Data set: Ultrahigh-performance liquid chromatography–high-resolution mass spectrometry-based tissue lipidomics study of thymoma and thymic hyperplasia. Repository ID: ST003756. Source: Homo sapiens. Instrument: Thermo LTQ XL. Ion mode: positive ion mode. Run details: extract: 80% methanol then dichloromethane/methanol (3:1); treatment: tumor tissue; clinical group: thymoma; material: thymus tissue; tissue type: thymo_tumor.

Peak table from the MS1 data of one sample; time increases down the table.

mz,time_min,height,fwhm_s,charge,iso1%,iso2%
746.583,10.17,2.5e4,14,1,49,-
752.593,10.19,1.0e5,25,1,48,-
198.279,10.19,3.5e4,5,-,-,-
752.499,10.19,3.2e4,23,-,-,-
812.592,10.19,2.8e4,8,-,-,-
786.575,10.19,2.3e4,6,-,-,-
752.653,10.19,1.9e4,28,-,-,-
770.545,10.19,1.8e4,8,-,-,-
772.639,10.19,1.8e4,8,-,-,-
629.519,10.19,1.7e4,8,1,41,-
792.549,10.19,1.3e4,6,-,-,-
200.146,10.20,2.2e4,25,-,-,-
734.545,10.20,2.0e4,5,-,-,-
753.627,10.20,1.3e4,5,-,-,-
836.510,10.20,1.2e4,28,-,-,-
753.587,10.23,5.4e4,29,-,-,-
838.662,10.23,3.5e4,29,-,-,-
702.568,10.23,2.4e4,11,-,-,-
839.613,10.23,2.3e4,28,-,-,-
188.143,10.23,2.0e4,28,-,-,-
839.599,10.23,1.4e4,14,-,-,-
810.580,10.23,1.2e4,16,-,-,-
753.644,10.23,1.1e4,10,-,-,-
687.575,10.24,2.3e4,32,-,-,-
753.510,10.24,1.3e4,24,-,-,-
753.520,10.24,1.3e4,14,-,-,-
752.627,10.26,3.4e4,15,1,49,-
756.569,10.26,2.2e4,9,-,-,-
200.148,10.26,2.2e4,10,-,-,-
753.504,10.26,1.7e4,15,-,-,-
868.526,10.26,1.6e4,18,-,-,-
752.701,10.26,1.1e4,24,-,-,-
812.544,10.27,2.6e4,17,-,-,-
752.454,10.27,2.0e4,17,1,67,-
752.644,10.27,2.0e4,25,1,41,-
752.467,10.27,1.9e4,17,1,53,-
752.674,10.27,1.5e4,20,-,-,-
770.620,10.27,1.3e4,11,-,-,-
752.443,10.27,1.3e4,26,-,-,-
752.510,10.29,2.7e4,33,-,-,-
733.594,10.29,1.9e4,23,-,-,-
629.524,10.29,1.2e4,12,-,-,-
838.712,10.29,1.1e4,25,-,-,-
866.653,10.29,1.1e4,24,-,-,-
798.644,10.30,3.7e4,8,-,-,-
732.555,10.32,3.3e4,28,1,52,-
860.612,10.32,1.3e4,34,-,-,-
629.512,10.32,1.1e4,8,-,-,-
966.126,10.32,1.1e4,5,-,-,-
746.571,10.34,1.7e4,7,-,-,-
753.527,10.35,2.9e4,10,-,-,-
838.590,10.35,2.1e4,12,-,-,-
384.360,10.35,1.2e4,26,-,-,-
812.593,10.35,1.2e4,8,-,-,-
631.470,10.37,7.7e4,25,1,40,7
615.496,10.37,6.1e4,25,-,-,-
339.345,10.37,1.8e4,32,-,-,-
735.548,10.38,1.2e4,16,-,-,-
804.589,10.40,1.7e4,20,-,-,-
734.544,10.40,1.4e4,22,-,-,-
838.580,10.40,1.3e4,31,-,-,-
758.605,10.41,2.2e4,44,-,-,-
838.571,10.41,1.9e4,34,1,34,-
775.543,10.41,1.8e4,19,-,-,-
745.622,10.41,1.1e4,19,-,-,-
189.102,10.43,2.8e4,46,-,-,-
752.635,10.43,1.7e4,14,1,45,-
752.476,10.43,1.5e4,17,-,-,-
839.671,10.43,1.2e4,15,-,-,-
862.630,10.44,1.8e4,26,-,-,-
712.587,10.44,1.3e4,26,1,39,-
770.548,10.44,1.1e4,14,-,-,-
752.514,10.46,2.8e4,10,-,-,-
200.148,10.46,2.0e4,10,-,-,-
384.336,10.46,1.6e4,10,-,-,-
753.630,10.46,1.5e4,6,-,-,-
760.622,10.46,1.3e4,38,1,66,-
753.615,10.46,1.2e4,15,-,-,-
775.625,10.46,1.1e4,14,-,-,-
752.541,10.47,8.0e4,13,-,-,-
752.531,10.47,7.6e4,9,1,47,13
752.601,10.47,5.4e4,9,1,47,-
386.354,10.47,2.9e4,30,-,-,-
838.598,10.47,2.7e4,7,1,47,-
702.518,10.47,2.1e4,7,-,-,-
702.573,10.47,2.1e4,24,1,45,-
384.356,10.47,1.9e4,17,-,-,-
642.515,10.47,1.7e4,15,-,-,-
838.676,10.47,1.7e4,15,1,58,-
786.573,10.47,1.6e4,13,1,53,-
702.575,10.47,1.2e4,15,-,-,-
429.390,10.47,1.2e4,6,-,-,-
338.334,10.47,1.2e4,21,-,-,-
874.667,10.49,2.1e4,17,1,57,-
796.591,10.49,1.9e4,18,-,-,-
813.546,10.49,1.4e4,31,-,-,-
792.548,10.49,1.2e4,13,-,-,-
760.610,10.50,1.8e4,25,-,-,-
657.485,10.52,6.5e4,13,1,44,-
774.540,10.52,3.4e4,34,-,-,-
665.591,10.52,1.7e4,15,1,37,-
810.631,10.52,1.6e4,15,1,33,-
641.511,10.53,4.8e4,14,-,-,-
198.278,10.55,2.7e4,5,-,-,-
762.618,10.55,1.9e4,5,-,-,-
838.602,10.55,1.5e4,10,-,-,-
702.521,10.55,1.4e4,3,-,-,-
338.329,10.55,1.1e4,6,-,-,-
786.572,10.55,1.1e4,10,-,-,-
114.066,10.56,4.6e4,26,-,-,-
664.587,10.56,3.7e4,17,-,-,-
812.544,10.56,2.6e4,20,-,-,-
382.331,10.56,2.0e4,54,-,-,-
760.567,10.56,2.0e4,7,-,-,-
752.495,10.56,1.8e4,6,-,-,-
406.329,10.58,6.9e4,30,-,-,-
752.525,10.58,3.1e4,13,-,-,-
616.499,10.58,1.9e4,26,-,-,-
775.566,10.58,1.5e4,23,-,-,-
412.378,10.58,1.3e4,27,-,-,-
384.337,10.58,1.3e4,13,-,-,-
422.303,10.59,2.2e4,38,-,-,-
767.687,10.59,1.1e4,13,-,-,-
638.573,10.61,2.9e4,6,1,49,-
228.196,10.61,1.9e4,52,-,-,-
384.359,10.61,1.6e4,9,-,-,-
708.512,10.61,1.3e4,17,-,-,-
786.675,10.62,2.0e4,10,-,-,-
407.332,10.62,1.7e4,21,-,-,-
338.342,10.64,7.9e4,61,-,-,-
780.592,10.64,3.0e4,22,1,47,-
642.545,10.64,2.8e4,16,-,-,-
198.279,10.64,2.6e4,5,-,-,-
611.608,10.65,1.7e4,13,1,52,-
774.564,10.67,3.4e4,27,-,-,-
429.381,10.68,1.3e4,21,-,-,-
705.564,10.68,1.1e4,9,-,-,-
338.333,10.68,1.1e4,21,-,-,-
761.623,10.68,1.1e4,9,-,-,-
762.635,10.70,5.4e4,5,-,-,-
788.577,10.70,4.7e4,8,-,-,-
762.565,10.70,3.9e4,6,1,50,-
762.648,10.70,2.9e4,11,-,-,-
116.143,10.70,1.9e4,14,-,-,-
588.532,10.70,1.6e4,9,-,-,-
762.512,10.70,1.1e4,6,-,-,-
762.555,10.71,2.9e4,11,1,41,-
762.526,10.71,1.6e4,12,1,45,-
762.491,10.71,1.2e4,10,-,-,-
548.538,10.73,1.8e4,10,-,-,-
791.580,10.74,2.1e4,14,-,-,-
190.653,10.74,1.4e4,25,-,-,-
704.566,10.74,1.2e4,25,-,-,-
800.554,10.74,1.2e4,10,-,-,-
668.560,10.74,1.1e4,16,-,-,-
839.561,10.74,1.0e4,36,-,-,-
826.631,10.76,2.2e4,14,1,47,-
200.148,10.76,2.1e4,11,-,-,-
804.573,10.76,1.7e4,37,-,-,-
759.663,10.76,1.4e4,5,-,-,-
142.026,10.76,1.2e4,18,-,-,-
789.648,10.77,6.0e4,8,-,-,-
762.574,10.77,5.4e4,11,1,46,-
789.588,10.77,4.7e4,5,-,-,-
763.579,10.77,2.4e4,13,-,-,-
762.544,10.77,2.1e4,22,-,-,-
762.688,10.77,1.3e4,18,-,-,-
384.337,10.77,1.2e4,7,-,-,-
788.753,10.79,1.7e4,7,-,-,-
125.107,10.79,1.2e4,25,-,-,-
788.433,10.79,1.1e4,9,-,-,-
766.575,10.80,7.1e4,34,1,45,-
762.636,10.80,6.0e4,7,1,26,14
198.280,10.80,3.2e4,11,-,-,-
734.547,10.80,1.1e4,5,-,-,-
790.593,10.82,1.7e4,5,-,-,-
789.540,10.82,1.5e4,13,-,-,-
384.337,10.82,1.5e4,13,-,-,-
200.150,10.83,2.1e4,3,-,-,-
788.421,10.85,2.0e4,15,-,-,-
864.646,10.86,6.9e4,31,-,-,-
789.577,10.88,7.6e4,5,1,35,-
811.708,10.88,3.7e4,32,-,-,-
752.539,10.88,2.1e4,4,-,-,-
789.798,10.88,1.4e4,14,-,-,-
198.275,10.89,3.9e4,4,-,-,-
788.734,10.89,3.1e4,6,1,80,-
788.336,10.89,1.3e4,17,2,111,-
788.520,10.91,5.4e4,13,1,43,18
788.502,10.91,5.0e4,6,1,32,-
788.709,10.91,4.9e4,11,-,-,-
865.649,10.91,3.4e4,35,1,29,-
788.491,10.91,3.3e4,27,1,50,-
789.728,10.91,2.6e4,17,-,-,-
788.409,10.91,2.1e4,20,3,196,-
788.429,10.91,2.0e4,26,2,90,-
788.390,10.91,1.9e4,14,2,59,-
788.448,10.91,1.9e4,13,3,142,-
800.580,10.91,1.6e4,60,-,-,-
799.608,10.91,1.4e4,19,-,-,-
